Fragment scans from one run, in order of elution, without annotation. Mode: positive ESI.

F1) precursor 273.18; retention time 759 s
179.089 ... 7.5; 189.111 ... 7.2; 196.961 ... 16.7; 216.944 ... 10.2; 227.139 ... 5.2; 237.048 ... 4.9; 241.001 ... 4.6; 255.030 ... 100.0

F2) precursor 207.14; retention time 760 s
88.872 ... 29.6; 128.970 ... 16.2; 132.908 ... 41.8; 145.030 ... 21.3; 150.900 ... 66.5; 161.026 ... 24.2; 164.942 ... 18.6; 174.886 ... 16.2; 188.952 ... 100.0; 190.915 ... 17.9

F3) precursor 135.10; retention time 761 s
59.030 ... 20.1; 79.038 ... 8.6; 102.907 ... 100.0; 106.866 ... 76.2; 117.120 ... 76.0

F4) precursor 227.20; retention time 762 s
158.850 ... 23.7; 169.877 ... 100.0; 171.047 ... 14.6; 180.908 ... 13.2; 185.054 ... 13.6; 191.101 ... 9.4; 194.889 ... 17.3; 195.885 ... 61.0; 199.058 ... 13.2; 208.964 ... 75.0

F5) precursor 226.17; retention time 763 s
141.946 ... 19.3; 148.032 ... 5.5; 169.945 ... 100.0; 181.007 ... 4.6; 183.986 ... 69.3; 198.089 ... 6.5; 207.920 ... 23.0; 209.191 ... 4.4; 209.947 ... 5.3; 210.994 ... 8.1

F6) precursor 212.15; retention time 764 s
125.996 ... 16.4; 137.955 ... 5.4; 162.943 ... 13.8; 166.023 ... 11.2; 169.911 ... 100.0; 176.133 ... 13.1; 179.954 ... 26.9; 183.999 ... 18.8; 194.024 ... 76.8; 194.867 ... 24.7

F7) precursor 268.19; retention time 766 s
115.896 ... 17.7; 126.021 ... 15.5; 183.070 ... 46.7; 208.941 ... 14.9; 222.072 ... 9.9; 226.197 ... 17.2; 233.119 ... 21.7; 235.959 ... 14.5; 249.947 ... 59.5; 251.060 ... 100.0

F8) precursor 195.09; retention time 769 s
88.933 ... 26.9; 124.992 ... 10.5; 132.886 ... 18.3; 135.039 ... 16.1; 138.006 ... 43.8; 148.985 ... 27.6; 162.805 ... 45.0; 166.981 ... 14.3; 176.965 ... 100.0; 180.077 ... 17.1

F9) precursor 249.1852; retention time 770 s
174.056 ... 5.9; 190.099 ... 14.6; 194.135 ... 11.2; 204.144 ... 7.9; 208.018 ... 7.6; 214.077 ... 6.9; 214.925 ... 5.7; 217.795 ... 16.6; 232.056 ... 100.0; 233.055 ... 42.1

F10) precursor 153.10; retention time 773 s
56.944 ... 8.2; 83.955 ... 5.0; 110.878 ... 8.4; 120.965 ... 100.0; 124.855 ... 52.7; 134.982 ... 74.2; 135.996 ... 59.8; 138.975 ... 29.9

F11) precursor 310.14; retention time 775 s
237.007 ... 5.5; 246.259 ... 6.8; 247.161 ... 7.3; 264.047 ... 6.5; 265.082 ... 9.6; 266.043 ... 100.0; 275.066 ... 30.2; 278.010 ... 66.3; 292.008 ... 94.1; 292.958 ... 46.5

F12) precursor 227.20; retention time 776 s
144.980 ... 8.4; 158.867 ... 31.0; 169.941 ... 74.5; 171.038 ... 13.0; 183.965 ... 9.6; 184.950 ... 14.9; 191.011 ... 9.4; 195.050 ... 22.4; 195.943 ... 100.0; 209.023 ... 58.3

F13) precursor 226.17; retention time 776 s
142.016 ... 7.6; 147.953 ... 6.2; 169.929 ... 83.1; 179.985 ... 8.6; 184.060 ... 100.0; 198.050 ... 6.6; 207.957 ... 33.5; 209.073 ... 7.3; 210.001 ... 10.6; 211.022 ... 9.6

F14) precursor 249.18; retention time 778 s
174.945 ... 7.1; 189.021 ... 23.0; 191.097 ... 4.4; 192.994 ... 10.3; 202.970 ... 13.3; 205.006 ... 4.5; 207.016 ... 5.5; 213.015 ... 6.1; 231.063 ... 100.0; 231.900 ... 19.7

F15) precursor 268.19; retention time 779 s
129.961 ... 31.8; 183.030 ... 66.5; 200.200 ... 8.4; 222.152 ... 9.4; 226.033 ... 59.0; 232.169 ... 20.3; 233.038 ... 14.0; 236.108 ... 12.0; 250.094 ... 100.0; 250.970 ... 55.3

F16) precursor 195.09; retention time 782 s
89.003 ... 22.8; 133.008 ... 18.2; 134.915 ... 22.5; 137.872 ... 35.2; 139.021 ... 11.6; 148.934 ... 26.6; 162.836 ... 43.7; 166.923 ... 18.2; 176.942 ... 100.0; 179.915 ... 9.9

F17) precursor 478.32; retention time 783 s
242.137 ... 10.8; 353.087 ... 21.9; 393.117 ... 38.6; 425.268 ... 11.6; 431.766 ... 14.4; 434.114 ... 10.5; 442.890 ... 35.8; 446.132 ... 14.8; 460.291 ... 100.0; 469.661 ... 90.8

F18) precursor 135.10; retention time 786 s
89.913 ... 11.8; 92.991 ... 39.0; 102.911 ... 100.0; 106.951 ... 59.2; 116.872 ... 6.2; 118.954 ... 11.1

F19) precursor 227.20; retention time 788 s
157.040 ... 10.0; 158.889 ... 18.7; 169.930 ... 100.0; 170.974 ... 17.5; 181.001 ... 9.6; 184.988 ... 17.5; 191.055 ... 15.1; 194.949 ... 17.1; 195.924 ... 86.7; 209.001 ... 70.0

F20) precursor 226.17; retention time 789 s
142.052 ... 15.1; 169.942 ... 100.0; 180.065 ... 14.0; 184.000 ... 75.0; 190.125 ... 12.6; 194.067 ... 10.7; 198.022 ... 18.9; 208.004 ... 36.1; 209.011 ... 13.0; 209.974 ... 11.0

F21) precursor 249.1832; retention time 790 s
133.006 ... 4.4; 189.120 ... 18.7; 191.077 ... 4.4; 192.994 ... 9.4; 203.045 ... 9.4; 207.033 ... 5.8; 231.003 ... 100.0; 232.028 ... 21.9

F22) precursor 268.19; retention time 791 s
129.873 ... 88.5; 171.100 ... 18.9; 176.031 ... 24.5; 183.009 ... 85.9; 222.040 ... 20.7; 225.992 ... 58.3; 232.955 ... 23.5; 236.001 ... 25.4; 249.970 ... 100.0; 251.126 ... 66.3

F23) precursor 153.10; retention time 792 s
59.018 ... 5.6; 81.088 ... 5.9; 94.921 ... 100.0; 96.925 ... 29.3; 106.891 ... 16.5; 108.872 ... 50.5; 111.060 ... 6.7; 120.916 ... 18.3; 125.034 ... 7.1; 135.059 ... 42.2

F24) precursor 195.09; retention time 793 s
132.836 ... 16.4; 135.047 ... 13.8; 137.998 ... 37.2; 139.004 ... 10.3; 148.908 ... 18.5; 153.000 ... 22.0; 162.982 ... 27.7; 164.992 ... 15.6; 166.846 ... 9.5; 176.984 ... 100.0

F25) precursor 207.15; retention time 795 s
71.975 ... 14.1; 88.900 ... 19.1; 122.950 ... 24.7; 132.913 ... 47.0; 145.092 ... 26.6; 151.012 ... 45.5; 164.993 ... 13.8; 174.928 ... 14.5; 188.959 ... 100.0; 191.978 ... 15.2

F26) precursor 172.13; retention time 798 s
88.985 ... 19.4; 89.963 ... 10.6; 126.064 ... 6.9; 127.988 ... 17.3; 139.899 ... 100.0; 143.903 ... 10.8; 154.000 ... 32.9; 154.924 ... 48.2

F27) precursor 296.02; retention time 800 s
214.042 ... 13.4; 215.050 ... 100.0; 250.019 ... 12.6

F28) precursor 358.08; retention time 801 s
138.987 ... 4.7; 173.984 ... 22.4; 322.900 ... 5.9; 340.070 ... 5.0; 340.977 ... 100.0

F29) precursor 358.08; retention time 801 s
103.079 ... 6.1; 117.947 ... 6.2; 138.994 ... 38.6; 174.093 ... 9.5; 205.910 ... 6.4; 237.758 ... 8.1; 248.145 ... 5.9; 323.170 ... 12.4; 341.178 ... 44.4; 358.084 ... 100.0

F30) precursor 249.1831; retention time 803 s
146.968 ... 4.4; 149.019 ... 4.8; 175.067 ... 8.3; 189.009 ... 19.3; 191.088 ... 6.0; 193.096 ... 11.4; 203.055 ... 19.5; 207.141 ... 9.1; 231.041 ... 100.0; 232.065 ... 20.4

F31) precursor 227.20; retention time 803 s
157.048 ... 11.0; 158.801 ... 29.2; 170.065 ... 91.0; 171.062 ... 15.7; 184.124 ... 12.7; 184.959 ... 18.0; 190.991 ... 23.5; 194.977 ... 24.0; 195.957 ... 100.0; 209.025 ... 84.4

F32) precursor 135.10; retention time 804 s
88.968 ... 4.6; 89.876 ... 10.4; 92.902 ... 42.1; 106.890 ... 100.0; 117.029 ... 4.5; 118.847 ... 85.0

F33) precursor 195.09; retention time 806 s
88.928 ... 23.9; 133.065 ... 19.9; 135.076 ... 15.1; 137.975 ... 29.7; 148.875 ... 13.7; 151.044 ... 12.7; 158.966 ... 9.0; 162.861 ... 30.1; 167.000 ... 12.4; 176.986 ... 100.0

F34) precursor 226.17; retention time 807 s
91.041 ... 5.1; 141.873 ... 16.8; 163.206 ... 6.9; 169.928 ... 100.0; 184.032 ... 93.6; 194.196 ... 10.9; 208.045 ... 35.3; 209.097 ... 11.1; 209.910 ... 12.7; 210.894 ... 6.5

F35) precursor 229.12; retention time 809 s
130.007 ... 34.6; 150.957 ... 39.1; 158.948 ... 16.9; 169.127 ... 15.9; 171.070 ... 19.8; 173.098 ... 28.9; 199.053 ... 46.3; 201.046 ... 23.2; 211.102 ... 100.0; 212.188 ... 16.4

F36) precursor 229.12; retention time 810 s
130.068 ... 27.5; 150.822 ... 32.0; 154.940 ... 34.6; 158.912 ... 14.5; 172.915 ... 29.5; 182.925 ... 20.1; 186.911 ... 18.6; 199.023 ... 38.5; 211.034 ... 100.0; 211.985 ... 15.1

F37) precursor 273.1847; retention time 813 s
180.039 ... 8.4; 217.099 ... 4.5; 227.037 ... 100.0; 244.972 ... 20.0; 255.130 ... 21.7

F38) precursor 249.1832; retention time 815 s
132.977 ... 5.3; 146.933 ... 6.5; 175.004 ... 7.6; 189.002 ... 31.7; 193.027 ... 18.3; 202.953 ... 22.4; 206.995 ... 12.7; 213.137 ... 8.7; 230.968 ... 100.0; 231.845 ... 8.1

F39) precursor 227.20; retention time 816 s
156.938 ... 44.3; 158.832 ... 17.5; 169.996 ... 99.7; 171.072 ... 12.0; 184.937 ... 20.3; 191.020 ... 15.4; 195.000 ... 23.3; 195.905 ... 100.0; 199.024 ... 12.2; 208.995 ... 51.2

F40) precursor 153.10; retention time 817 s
81.009 ... 5.5; 83.020 ... 6.2; 83.997 ... 5.0; 94.979 ... 100.0; 96.901 ... 27.4; 108.983 ... 59.4; 111.035 ... 10.4; 120.881 ... 31.1; 124.986 ... 15.3; 134.935 ... 54.9

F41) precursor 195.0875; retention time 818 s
89.033 ... 17.2; 123.044 ... 10.0; 133.078 ... 40.6; 134.960 ... 15.0; 137.933 ... 34.1; 138.900 ... 16.2; 149.109 ... 26.0; 150.987 ... 12.5; 162.889 ... 34.0; 176.897 ... 100.0

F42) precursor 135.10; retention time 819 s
78.876 ... 7.2; 92.922 ... 19.4; 102.868 ... 39.0; 106.948 ... 100.0; 119.024 ... 92.8; 120.890 ... 5.0

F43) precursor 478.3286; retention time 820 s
353.100 ... 31.3; 393.152 ... 86.4; 403.947 ... 17.1; 432.120 ... 26.7; 442.983 ... 78.9; 460.030 ... 65.3; 460.812 ... 27.7; 461.462 ... 33.7; 469.083 ... 63.1; 469.665 ... 100.0

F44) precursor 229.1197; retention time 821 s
130.075 ... 26.2; 144.915 ... 27.1; 150.899 ... 34.0; 155.009 ... 30.6; 173.030 ... 55.9; 176.112 ... 26.6; 185.061 ... 33.2; 197.083 ... 43.6; 211.073 ... 100.0; 211.999 ... 30.7

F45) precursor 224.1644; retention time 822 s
142.026 ... 17.7; 143.969 ... 26.6; 170.046 ... 91.8; 179.989 ... 6.2; 183.965 ... 100.0; 195.049 ... 7.0; 197.949 ... 8.9; 208.061 ... 16.7; 209.039 ... 5.1; 209.921 ... 7.2

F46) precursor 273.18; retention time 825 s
104.045 ... 6.6; 104.929 ... 4.2; 178.978 ... 5.4; 179.882 ... 22.3; 213.107 ... 4.1; 216.958 ... 8.0; 225.109 ... 6.0; 227.021 ... 100.0; 245.036 ... 21.3; 255.038 ... 40.0

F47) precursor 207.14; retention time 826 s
122.906 ... 32.1; 132.874 ... 56.9; 136.972 ... 13.6; 145.058 ... 32.6; 150.954 ... 87.5; 161.025 ... 25.9; 164.963 ... 26.0; 174.919 ... 16.5; 178.982 ... 18.0; 188.984 ... 100.0

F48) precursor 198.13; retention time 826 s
113.939 ... 23.2; 124.961 ... 32.0; 127.968 ... 17.0; 128.895 ... 27.7; 155.994 ... 22.3; 163.131 ... 81.3; 169.984 ... 22.7; 171.060 ... 26.2; 179.921 ... 89.0; 180.996 ... 100.0

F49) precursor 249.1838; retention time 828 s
173.076 ... 6.9; 187.062 ... 6.2; 188.981 ... 19.3; 192.967 ... 67.0; 203.057 ... 23.6; 206.851 ... 8.6; 212.982 ... 6.4; 231.008 ... 100.0; 231.972 ... 6.6; 232.915 ... 8.4

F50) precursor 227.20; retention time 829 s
156.936 ... 16.6; 158.856 ... 44.8; 169.927 ... 100.0; 171.079 ... 19.5; 183.966 ... 9.0; 184.934 ... 18.6; 191.044 ... 16.6; 194.926 ... 29.6; 196.050 ... 99.4; 208.985 ... 51.8

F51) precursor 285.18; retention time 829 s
124.883 ... 27.0; 160.869 ... 19.8; 186.940 ... 37.8; 222.911 ... 100.0; 225.033 ... 23.3; 239.119 ... 11.2; 240.944 ... 15.8; 242.998 ... 11.6; 253.111 ... 19.9; 267.070 ... 94.6

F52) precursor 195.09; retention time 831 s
88.995 ... 21.2; 132.951 ... 29.2; 134.906 ... 15.3; 136.993 ... 8.7; 137.972 ... 63.5; 148.840 ... 18.5; 152.947 ... 9.9; 162.880 ... 47.7; 167.054 ... 12.3; 176.972 ... 100.0

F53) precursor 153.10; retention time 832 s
83.901 ... 22.4; 94.940 ... 73.0; 96.933 ... 15.2; 104.953 ... 5.6; 108.863 ... 33.1; 120.899 ... 100.0; 125.015 ... 25.6; 134.979 ... 54.7; 135.970 ... 38.3

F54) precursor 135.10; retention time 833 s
89.893 ... 18.4; 91.007 ... 14.8; 98.974 ... 5.8; 102.981 ... 83.5; 106.994 ... 100.0; 119.037 ... 27.8; 120.049 ... 5.4

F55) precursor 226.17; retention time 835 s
141.870 ... 6.9; 144.029 ... 14.3; 166.200 ... 5.3; 169.911 ... 100.0; 179.844 ... 6.8; 184.013 ... 89.4; 194.088 ... 4.4; 207.968 ... 32.0; 208.990 ... 6.6; 209.979 ... 14.2

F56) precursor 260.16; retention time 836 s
97.935 ... 42.3; 118.951 ... 45.9; 204.143 ... 17.0; 212.868 ... 16.9; 215.034 ... 15.5; 218.140 ... 29.2; 225.055 ... 15.1; 232.067 ... 25.2; 242.139 ... 100.0; 243.055 ... 85.4

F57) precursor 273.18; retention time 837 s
167.045 ... 10.9; 179.055 ... 11.6; 179.965 ... 14.4; 213.040 ... 17.0; 215.051 ... 14.7; 217.096 ... 11.4; 227.029 ... 42.1; 241.991 ... 10.2; 245.062 ... 19.8; 255.032 ... 100.0

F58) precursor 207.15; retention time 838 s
88.893 ... 31.7; 122.996 ... 32.9; 132.916 ... 77.2; 144.971 ... 28.2; 150.956 ... 95.7; 160.954 ... 19.6; 164.859 ... 23.2; 174.907 ... 27.4; 188.959 ... 100.0; 190.930 ... 68.8

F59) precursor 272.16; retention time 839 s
85.887 ... 67.6; 111.974 ... 29.0; 145.029 ... 52.5; 166.025 ... 94.0; 178.941 ... 100.0; 187.041 ... 80.7; 199.093 ... 35.6; 244.156 ... 14.6; 253.751 ... 31.9; 255.134 ... 38.4

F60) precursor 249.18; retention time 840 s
175.094 ... 4.8; 188.978 ... 15.3; 192.967 ... 40.9; 202.983 ... 10.4; 204.986 ... 8.3; 207.162 ... 7.0; 212.940 ... 6.0; 216.954 ... 4.2; 220.833 ... 6.1; 231.051 ... 100.0

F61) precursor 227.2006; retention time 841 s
138.967 ... 6.2; 158.902 ... 29.2; 169.958 ... 100.0; 170.980 ... 8.4; 183.971 ... 11.0; 185.074 ... 17.6; 191.053 ... 28.6; 195.001 ... 29.0; 195.951 ... 74.9; 208.966 ... 69.3

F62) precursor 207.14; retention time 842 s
88.956 ... 19.4; 132.887 ... 37.6; 136.986 ... 10.5; 144.951 ... 21.4; 147.118 ... 10.2; 150.919 ... 76.9; 164.920 ... 10.2; 174.815 ... 17.4; 189.001 ... 69.1; 190.834 ... 100.0

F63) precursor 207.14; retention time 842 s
52.941 ... 10.4; 67.890 ... 11.0; 91.932 ... 10.5; 119.866 ... 12.9; 125.910 ... 9.9; 131.887 ... 10.3; 151.023 ... 11.3; 152.881 ... 13.4; 179.082 ... 11.0; 191.001 ... 100.0

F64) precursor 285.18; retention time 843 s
124.929 ... 23.7; 186.877 ... 24.8; 222.817 ... 100.0; 225.204 ... 16.9; 227.124 ... 14.2; 253.030 ... 24.9; 257.098 ... 20.1; 267.087 ... 61.2; 267.848 ... 15.8; 268.960 ... 33.4

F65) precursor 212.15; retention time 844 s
126.111 ... 16.7; 135.087 ... 5.7; 162.993 ... 19.5; 166.128 ... 11.3; 169.920 ... 100.0; 179.891 ... 11.7; 184.011 ... 12.4; 193.939 ... 43.3; 194.986 ... 17.0

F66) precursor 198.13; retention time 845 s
124.047 ... 27.3; 125.045 ... 17.9; 127.899 ... 10.8; 129.030 ... 11.3; 155.907 ... 10.7; 162.955 ... 64.6; 165.898 ... 29.6; 170.016 ... 12.2; 180.019 ... 47.7; 181.019 ... 100.0

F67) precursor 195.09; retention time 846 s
88.939 ... 60.4; 132.946 ... 25.2; 135.073 ... 13.2; 137.977 ... 31.6; 149.001 ... 20.1; 151.028 ... 20.3; 152.986 ... 14.3; 162.810 ... 60.4; 174.950 ... 8.8; 176.946 ... 100.0

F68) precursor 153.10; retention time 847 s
83.882 ... 18.0; 96.994 ... 19.9; 98.950 ... 4.5; 109.037 ... 28.2; 120.926 ... 97.0; 124.945 ... 17.6; 134.960 ... 100.0; 138.947 ... 7.7

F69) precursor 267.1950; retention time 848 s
123.944 ... 41.4; 136.058 ... 72.5; 163.981 ... 47.4; 171.046 ... 51.2; 223.138 ... 38.4; 226.110 ... 38.0; 235.923 ... 41.3; 250.141 ... 99.1; 250.924 ... 100.0; 251.968 ... 93.9

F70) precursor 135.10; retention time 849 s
88.967 ... 31.5; 102.902 ... 100.0; 106.959 ... 32.8; 116.917 ... 4.4; 118.976 ... 57.2

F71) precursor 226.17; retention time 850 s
141.817 ... 9.2; 163.006 ... 5.7; 169.946 ... 100.0; 179.994 ... 12.3; 183.988 ... 99.6; 191.086 ... 4.8; 193.889 ... 6.7; 208.094 ... 31.1; 209.005 ... 8.3; 209.844 ... 40.5

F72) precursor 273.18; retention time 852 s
85.928 ... 9.0; 188.099 ... 9.3; 204.882 ... 6.4; 225.130 ... 24.1; 227.140 ... 16.5; 241.061 ... 6.5; 243.051 ... 8.1; 245.233 ... 6.1; 255.043 ... 100.0; 255.944 ... 9.0

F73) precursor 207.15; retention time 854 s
88.875 ... 32.0; 133.016 ... 38.6; 137.038 ... 54.2; 145.034 ... 26.9; 146.916 ... 13.5; 150.939 ... 85.6; 161.044 ... 15.9; 174.962 ... 14.9; 188.958 ... 100.0; 190.953 ... 40.4

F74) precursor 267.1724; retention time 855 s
182.987 ... 4.4; 210.883 ... 100.0; 217.094 ... 8.1; 223.094 ... 4.2; 224.778 ... 5.3; 230.897 ... 9.1; 235.131 ... 8.0; 239.102 ... 4.3; 249.004 ... 55.9; 250.931 ... 18.7

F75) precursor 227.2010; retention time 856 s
135.043 ... 5.1; 158.839 ... 36.1; 169.907 ... 100.0; 171.016 ... 13.8; 184.873 ... 13.3; 191.068 ... 14.6; 195.036 ... 21.4; 195.895 ... 74.0; 199.076 ... 5.3; 208.984 ... 58.4

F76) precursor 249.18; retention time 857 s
161.004 ... 6.6; 174.997 ... 7.7; 188.993 ... 12.7; 190.925 ... 5.0; 192.947 ... 8.9; 203.045 ... 12.1; 204.826 ... 11.5; 207.023 ... 10.1; 231.064 ... 100.0

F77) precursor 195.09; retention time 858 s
88.926 ... 48.9; 133.011 ... 35.5; 135.028 ... 15.0; 137.970 ... 35.7; 149.011 ... 21.8; 151.008 ... 15.9; 152.941 ... 13.3; 162.827 ... 41.9; 166.985 ... 14.1; 177.027 ... 100.0

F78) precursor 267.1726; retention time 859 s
98.852 ... 58.2; 116.020 ... 10.8; 155.903 ... 26.3; 164.042 ... 12.2; 210.921 ... 63.8; 211.926 ... 100.0; 225.995 ... 34.2; 240.055 ... 20.5; 250.070 ... 33.2; 250.963 ... 28.0

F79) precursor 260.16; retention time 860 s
85.985 ... 15.2; 97.951 ... 19.2; 118.979 ... 28.3; 119.987 ... 26.8; 125.975 ... 21.3; 154.007 ... 16.8; 183.179 ... 23.2; 204.041 ... 30.1; 241.889 ... 100.0; 243.033 ... 53.7

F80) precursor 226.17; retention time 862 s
141.997 ... 11.6; 169.924 ... 100.0; 180.184 ... 7.0; 181.071 ... 4.7; 184.043 ... 91.9; 193.925 ... 4.2; 197.970 ... 7.1; 207.931 ... 22.8; 209.992 ... 33.4; 211.096 ... 6.6

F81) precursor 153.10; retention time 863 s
83.991 ... 94.6; 95.026 ... 17.1; 96.917 ... 17.9; 106.960 ... 14.8; 108.965 ... 20.0; 110.089 ... 50.4; 110.915 ... 30.7; 124.899 ... 61.4; 135.020 ... 39.5; 135.920 ... 100.0

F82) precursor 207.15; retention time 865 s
88.874 ... 7.7; 132.966 ... 14.3; 136.906 ... 7.6; 145.037 ... 9.1; 150.977 ... 19.8; 159.944 ... 11.0; 160.995 ... 100.0; 174.796 ... 6.1; 189.031 ... 22.8; 190.874 ... 9.9

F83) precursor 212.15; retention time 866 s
125.033 ... 4.4; 126.100 ... 14.9; 166.218 ... 9.0; 169.139 ... 13.3; 169.960 ... 100.0; 177.102 ... 7.4; 179.981 ... 10.2; 184.037 ... 9.4; 194.003 ... 59.0; 195.114 ... 26.0

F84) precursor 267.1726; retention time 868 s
154.816 ... 45.1; 210.841 ... 100.0; 249.094 ... 4.2

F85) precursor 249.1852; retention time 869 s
133.075 ... 10.8; 160.967 ... 36.7; 175.034 ... 10.5; 175.923 ... 38.5; 188.971 ... 24.0; 192.919 ... 30.5; 204.761 ... 10.4; 207.089 ... 10.1; 221.029 ... 13.5; 231.081 ... 100.0

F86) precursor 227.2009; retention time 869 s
156.962 ... 8.4; 158.888 ... 28.1; 168.011 ... 4.6; 169.938 ... 100.0; 171.024 ... 11.1; 184.961 ... 7.9; 190.961 ... 10.3; 194.944 ... 15.5; 195.945 ... 78.3; 209.126 ... 36.4

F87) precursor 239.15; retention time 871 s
90.910 ... 56.2; 118.983 ... 14.3; 132.938 ... 22.1; 181.962 ... 88.0; 192.994 ... 12.1; 195.004 ... 41.7; 196.868 ... 23.4; 206.982 ... 43.2; 209.003 ... 26.5; 221.065 ... 100.0

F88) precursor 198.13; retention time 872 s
123.830 ... 25.5; 124.960 ... 25.6; 128.954 ... 16.7; 152.103 ... 10.8; 156.041 ... 17.1; 165.890 ... 26.9; 170.030 ... 10.2; 171.024 ... 11.7; 180.044 ... 100.0; 180.922 ... 15.8

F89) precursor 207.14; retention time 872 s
88.878 ... 13.2; 132.870 ... 23.0; 144.983 ... 14.5; 150.907 ... 41.7; 160.097 ... 17.9; 161.066 ... 100.0; 164.865 ... 11.2; 174.996 ... 16.7; 188.981 ... 34.7; 190.922 ... 10.7

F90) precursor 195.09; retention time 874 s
88.978 ... 37.3; 96.913 ... 8.7; 132.873 ... 39.9; 134.989 ... 19.2; 136.052 ... 6.1; 137.915 ... 22.7; 150.958 ... 8.6; 162.898 ... 73.5; 167.075 ... 14.8; 176.941 ... 100.0

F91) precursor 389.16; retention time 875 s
220.805 ... 46.0; 276.087 ... 18.8; 304.909 ... 45.1; 342.993 ... 19.9; 353.086 ... 13.5; 354.106 ... 42.2; 356.974 ... 30.5; 371.126 ... 100.0; 371.936 ... 37.3; 380.287 ... 28.7

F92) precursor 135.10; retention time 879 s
88.923 ... 9.6; 89.939 ... 39.4; 102.953 ... 100.0; 106.993 ... 10.7

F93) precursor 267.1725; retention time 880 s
98.765 ... 29.2; 154.886 ... 37.9; 210.871 ... 100.0

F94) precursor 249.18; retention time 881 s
118.024 ... 8.3; 133.063 ... 10.1; 160.052 ... 9.7; 176.058 ... 11.1; 189.059 ... 10.7; 192.920 ... 15.8; 202.993 ... 12.4; 204.984 ... 17.2; 207.016 ... 7.7; 231.007 ... 100.0

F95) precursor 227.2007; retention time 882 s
157.044 ... 6.6; 158.911 ... 31.7; 169.982 ... 100.0; 171.054 ... 13.5; 183.882 ... 5.7; 185.008 ... 8.7; 195.060 ... 13.6; 195.946 ... 57.7; 196.985 ... 8.5; 209.057 ... 36.0

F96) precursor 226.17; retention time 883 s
141.927 ... 19.3; 147.843 ... 7.4; 169.946 ... 94.1; 179.864 ... 5.3; 183.985 ... 100.0; 193.843 ... 16.9; 197.947 ... 4.6; 207.971 ... 18.4; 211.151 ... 11.2

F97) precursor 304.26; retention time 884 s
145.973 ... 5.1; 163.982 ... 14.4; 220.025 ... 5.1; 240.228 ... 13.1; 248.200 ... 4.1; 258.151 ... 6.4; 262.124 ... 100.0; 273.018 ... 4.3; 286.132 ... 32.2; 286.923 ... 20.3

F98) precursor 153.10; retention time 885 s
83.936 ... 15.0; 94.949 ... 8.9; 107.044 ... 4.3; 120.921 ... 100.0; 124.969 ... 15.1; 135.025 ... 37.8; 135.898 ... 9.1

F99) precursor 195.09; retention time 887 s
88.948 ... 32.1; 120.997 ... 6.4; 132.957 ... 20.8; 135.044 ... 8.8; 137.979 ... 31.3; 148.884 ... 15.0; 150.956 ... 13.5; 162.923 ... 44.6; 176.966 ... 100.0; 179.983 ... 6.1

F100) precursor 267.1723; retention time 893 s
210.962 ... 100.0; 249.080 ... 4.3

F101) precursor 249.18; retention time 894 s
133.056 ... 5.5; 175.018 ... 5.4; 189.034 ... 13.8; 191.037 ... 6.2; 193.007 ... 11.0; 202.888 ... 7.3; 204.920 ... 12.8; 217.114 ... 7.7; 221.068 ... 5.2; 231.029 ... 100.0

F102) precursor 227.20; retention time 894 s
169.926 ... 94.5; 170.968 ... 9.6; 185.083 ... 11.3; 191.111 ... 14.3; 195.042 ... 28.7; 195.946 ... 100.0; 197.107 ... 7.1; 209.006 ... 55.8; 209.997 ... 7.1; 212.107 ... 15.4

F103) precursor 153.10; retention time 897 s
82.962 ... 10.4; 83.877 ... 10.4; 93.026 ... 18.3; 94.988 ... 83.8; 107.066 ... 33.3; 109.917 ... 8.3; 111.018 ... 47.2; 124.914 ... 38.2; 135.094 ... 100.0; 138.870 ... 11.6

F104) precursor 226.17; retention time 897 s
169.941 ... 100.0; 179.957 ... 7.0; 183.930 ... 77.8; 198.059 ... 11.0; 207.932 ... 21.2; 208.919 ... 15.8; 210.098 ... 4.0; 211.093 ... 11.1; 211.980 ... 9.0

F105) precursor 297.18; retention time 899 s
265.019 ... 13.6; 281.051 ... 100.0

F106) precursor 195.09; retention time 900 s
88.902 ... 10.1; 133.051 ... 7.7; 134.932 ... 6.6; 137.914 ... 19.5; 149.002 ... 14.8; 151.060 ... 4.7; 159.034 ... 5.0; 162.841 ... 51.7; 167.082 ... 4.6; 176.957 ... 100.0

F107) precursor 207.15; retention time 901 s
132.942 ... 63.0; 144.910 ... 48.0; 146.901 ... 26.6; 148.964 ... 15.8; 150.931 ... 100.0; 164.928 ... 41.9; 174.985 ... 52.8; 178.883 ... 51.0; 188.943 ... 69.1; 190.898 ... 36.4

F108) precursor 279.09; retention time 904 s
148.842 ... 52.1; 200.918 ... 13.8; 204.791 ... 100.0; 222.964 ... 5.3; 246.966 ... 13.9; 260.930 ... 5.3

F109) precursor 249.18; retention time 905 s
174.935 ... 11.7; 189.202 ... 12.1; 191.044 ... 8.1; 193.052 ... 7.7; 202.989 ... 13.9; 204.954 ... 7.2; 207.099 ... 5.9; 216.823 ... 5.3; 220.984 ... 5.3; 231.033 ... 100.0

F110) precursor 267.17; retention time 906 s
98.908 ... 27.4; 154.914 ... 42.4; 193.040 ... 10.8; 209.064 ... 10.3; 211.074 ... 73.7; 225.094 ... 15.6; 235.024 ... 21.2; 249.089 ... 100.0; 251.075 ... 25.6; 251.960 ... 17.1

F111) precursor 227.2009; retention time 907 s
109.146 ... 9.1; 134.915 ... 4.5; 169.940 ... 100.0; 171.010 ... 5.7; 184.117 ... 8.2; 184.976 ... 13.0; 191.187 ... 19.8; 195.077 ... 26.6; 195.862 ... 74.2; 209.037 ... 39.7

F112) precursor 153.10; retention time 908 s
108.960 ... 12.9; 111.061 ... 16.0; 120.884 ... 100.0; 124.947 ... 33.1; 134.916 ... 42.9; 135.993 ... 8.5; 138.993 ... 9.1

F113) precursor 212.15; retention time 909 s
125.967 ... 13.6; 134.084 ... 6.7; 143.111 ... 10.8; 153.117 ... 8.3; 169.887 ... 100.0; 177.064 ... 20.1; 194.009 ... 55.7; 195.079 ... 36.1; 195.974 ... 6.8; 197.060 ... 10.5

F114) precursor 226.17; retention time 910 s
141.892 ... 20.7; 147.947 ... 6.6; 166.213 ... 6.8; 169.972 ... 100.0; 180.066 ... 9.7; 183.992 ... 97.6; 198.118 ... 8.0; 208.034 ... 9.9; 210.065 ... 8.0; 211.161 ... 10.3

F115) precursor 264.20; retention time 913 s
191.165 ... 4.7; 208.027 ... 10.7; 222.020 ... 53.9; 228.278 ... 10.9; 229.257 ... 5.7; 231.848 ... 34.2; 235.941 ... 8.1; 245.964 ... 100.0; 247.002 ... 32.2; 248.970 ... 22.4

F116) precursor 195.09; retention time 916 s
89.013 ... 13.2; 120.915 ... 6.1; 124.976 ... 4.5; 132.985 ... 7.7; 135.125 ... 4.7; 138.014 ... 24.3; 148.893 ... 6.1; 166.923 ... 4.4; 177.034 ... 100.0

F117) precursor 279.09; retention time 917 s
148.866 ... 55.7; 201.006 ... 52.7; 203.878 ... 8.6; 204.848 ... 100.0; 223.086 ... 7.4; 246.958 ... 47.4; 261.022 ... 11.9

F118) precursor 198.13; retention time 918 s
96.876 ... 10.0; 113.951 ... 10.1; 124.938 ... 14.8; 126.063 ... 11.6; 137.914 ... 9.5; 138.860 ... 22.7; 155.031 ... 12.7; 156.004 ... 16.7; 179.958 ... 100.0; 180.934 ... 13.4

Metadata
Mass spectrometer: LTQ Orbitrap XL
Study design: Non-target screening of polar organic contaminants in Swiss wastewater effluent using high resolution MS/MS.
Preparation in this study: LC-HRMS/MS on LTQ Orbitrap XL, positive electrospray ionization mode.
Material: wastewater effluent
Method: positive mode, LTQ Orbitrap XL
Dataset: Characterising Swiss Wastewater with HR-MS/MS 2014
Tags: Wastewater effluent
